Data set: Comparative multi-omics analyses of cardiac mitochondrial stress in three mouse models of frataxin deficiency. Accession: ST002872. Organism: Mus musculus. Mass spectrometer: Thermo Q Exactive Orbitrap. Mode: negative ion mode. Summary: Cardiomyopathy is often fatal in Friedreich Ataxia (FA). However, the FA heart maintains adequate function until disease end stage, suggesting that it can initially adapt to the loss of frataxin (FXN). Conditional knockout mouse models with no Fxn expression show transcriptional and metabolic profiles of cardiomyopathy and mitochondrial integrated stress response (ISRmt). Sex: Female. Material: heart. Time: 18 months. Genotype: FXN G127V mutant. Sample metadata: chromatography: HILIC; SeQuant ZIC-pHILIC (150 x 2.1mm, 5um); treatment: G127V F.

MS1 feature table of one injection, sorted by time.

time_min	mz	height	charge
10.26	103.004	5.6e4	-
10.26	127.999	5.5e4	-
10.26	174.992	5.4e4	-
10.26	98.967	4.8e4	-
10.26	161.057	4.4e4	-
10.26	150.001	4.0e4	-
10.26	112.988	3.2e4	-
10.26	320.092	2.8e4	-
10.26	216.087	2.5e4	-
10.26	175.061	2.2e4	-
10.26	109.007	2.0e4	-
10.26	109.008	1.9e4	-
10.26	100.012	1.5e4	-
10.28	182.032	7.6e4	-
10.28	181.966	7.2e4	-
10.28	218.030	6.2e4	-
10.28	166.044	3.5e4	-
10.28	208.061	2.4e4	-
10.28	127.076	2.3e4	-
10.30	304.070	1.3e5	-
10.30	279.077	1.1e5	-
10.30	335.049	6.1e4	-
10.30	370.057	6.0e4	-
10.30	130.042	5.5e4	-
10.30	505.106	5.1e4	-
10.30	411.983	5.0e4	-
10.30	115.015	4.6e4	-
10.30	396.018	3.6e4	-
10.30	630.120	3.5e4	-
10.30	114.030	3.1e4	-
10.30	168.018	2.2e4	-
10.30	133.041	2.1e4	-
10.30	157.036	2.0e4	-
10.32	521.033	9.1e4	-
10.32	323.079	8.3e4	-
10.32	112.020	6.6e4	-
10.32	154.051	6.1e4	-
10.32	646.047	6.0e4	-
10.32	303.058	5.9e4	-
10.32	128.046	5.1e4	-
10.32	125.047	4.8e4	-
10.32	211.001	4.6e4	-
10.32	89.002	4.2e4	-
10.32	163.999	3.0e4	-
10.32	111.045	2.3e4	-
10.32	168.066	2.0e4	-
10.34	89.027	8.5e4	-
10.34	279.053	7.3e4	-
10.34	771.061	5.1e4	-
10.34	394.102	5.0e4	-
10.36	134.894	1.1e5	-
10.36	129.092	3.8e4	-
10.36	227.201	3.6e4	-
10.38	281.996	1.1e5	-
10.38	127.040	7.5e4	-
10.38	165.019	5.8e4	-
10.38	311.038	5.3e4	-
10.38	126.056	3.3e4	-
10.40	253.022	4.5e4	-
10.40	113.061	3.5e4	-
10.42	143.108	9.6e4	-
10.42	184.061	6.0e4	-
10.42	331.012	2.4e4	-
10.44	123.672	1.3e5	-
10.44	151.051	1.0e5	-
10.44	88.012	3.4e4	-
10.46	125.998	1.4e5	-
10.46	999.608	9.9e4	-
10.46	94.972	8.9e4	-
10.46	98.036	7.4e4	-
10.46	378.097	7.1e4	-
10.46	813.085	6.7e4	-
10.46	93.972	6.6e4	-
10.46	346.990	4.7e4	-
10.48	97.125	3.0e4	-
10.50	376.032	9.7e4	-
10.50	753.074	8.6e4	-
10.50	83.234	4.0e4	-
10.50	808.117	2.5e4	-
10.52	128.055	1.5e5	-
10.52	81.953	8.9e4	-
10.54	128.007	1.5e5	-
10.54	937.102	1.5e5	2
10.54	627.064	9.9e4	-
10.54	288.120	9.0e4	-
10.54	253.013	8.1e4	-
10.54	107.025	8.0e4	-
10.54	124.343	7.8e4	-
10.54	99.020	7.7e4	-
10.54	499.032	4.6e4	-
10.54	272.072	3.7e4	-
10.54	111.947	3.5e4	-
10.54	227.202	2.2e4	-
10.54	97.125	1.9e4	-
10.56	128.038	1.5e5	-
10.56	292.058	1.3e5	-
10.56	382.074	9.5e4	-
10.56	503.042	9.5e4	-
10.56	507.088	6.1e4	-
10.56	413.134	3.8e4	-
10.56	628.059	3.6e4	-
10.58	271.080	7.5e4	-
10.58	404.557	2.4e4	-
10.60	123.979	8.6e4	-
10.60	433.113	6.0e4	-
10.60	316.034	2.2e4	-
10.62	415.103	1.0e5	-
10.62	112.047	8.1e4	-
10.62	101.072	6.6e4	-
10.62	123.977	5.8e4	-
10.63	227.065	1.0e5	-
10.63	127.040	8.1e4	-
10.63	266.019	5.7e4	-
10.63	173.082	5.3e4	-
10.63	141.056	3.5e4	-
10.65	176.035	5.8e4	-
10.65	178.014	5.3e4	-
10.65	148.044	4.6e4	-
10.65	112.015	4.6e4	-
10.65	896.075	4.0e4	-
10.67	202.026	3.5e4	-
10.67	97.041	3.4e4	-
10.67	181.091	3.3e4	-
10.67	125.900	3.2e4	-
10.69	432.129	1.0e5	-
10.69	223.082	5.7e4	-
10.69	771.061	4.6e4	-
10.69	572.079	4.4e4	-
10.69	270.101	4.2e4	-
10.69	171.139	3.5e4	-
10.69	174.992	3.4e4	-
10.69	396.018	2.7e4	-
10.69	76.012	2.6e4	-
10.69	112.987	2.3e4	-
10.71	343.124	1.6e5	-
10.71	521.033	1.3e5	-
10.71	112.056	6.9e4	-
10.71	138.031	5.6e4	-
10.71	132.900	5.3e4	-
10.71	137.892	4.2e4	-
10.71	257.176	3.8e4	-
10.71	177.030	3.7e4	-
10.71	126.056	3.5e4	-
10.73	135.895	1.2e5	-
10.73	312.999	8.5e4	-
10.73	203.020	4.2e4	-
10.73	100.961	4.0e4	-
10.73	294.993	3.1e4	-
10.73	156.991	2.8e4	-
10.73	177.032	2.8e4	-
10.73	290.088	2.7e4	-
10.75	466.123	1.4e5	1
10.75	208.986	1.3e5	-
10.75	183.035	1.2e5	-
10.75	912.129	1.1e5	1
10.75	297.972	8.7e4	-
10.75	122.976	7.9e4	-
10.75	127.999	7.6e4	-
10.75	131.052	7.4e4	-
10.75	210.044	5.3e4	-
10.75	140.072	5.1e4	-
10.75	140.986	4.6e4	-
10.75	180.030	4.2e4	-
10.75	113.989	3.9e4	-
10.75	326.065	3.8e4	-
10.75	166.014	3.7e4	-
10.75	129.092	3.6e4	-
10.75	218.006	3.1e4	-
10.75	157.062	2.7e4	-
10.75	180.066	2.6e4	-
10.75	127.997	2.4e4	-
10.75	254.034	2.4e4	-
10.78	110.976	9.8e4	-
10.78	406.120	8.3e4	-
10.78	183.963	6.4e4	-
10.78	210.983	4.5e4	-
10.78	128.073	3.0e4	-
10.78	102.028	2.5e4	-
10.80	331.072	1.6e5	-
10.80	192.023	1.3e5	-
10.80	186.052	1.1e5	-
10.80	809.097	8.5e4	-
10.80	425.568	8.1e4	-
10.80	80.965	6.7e4	-
10.80	128.030	6.7e4	-
10.80	174.041	6.6e4	-
10.80	116.972	6.4e4	-
10.80	285.061	6.4e4	-
10.80	350.114	6.4e4	-
10.80	256.050	5.7e4	-
10.80	71.014	5.6e4	-
10.80	244.023	4.8e4	-
10.80	320.092	4.2e4	-
10.80	260.088	4.1e4	-
10.80	142.014	4.1e4	-
10.80	305.064	4.0e4	-
10.80	121.041	3.5e4	-
10.80	116.983	3.3e4	-
10.80	160.061	3.3e4	-
10.80	216.036	3.2e4	-
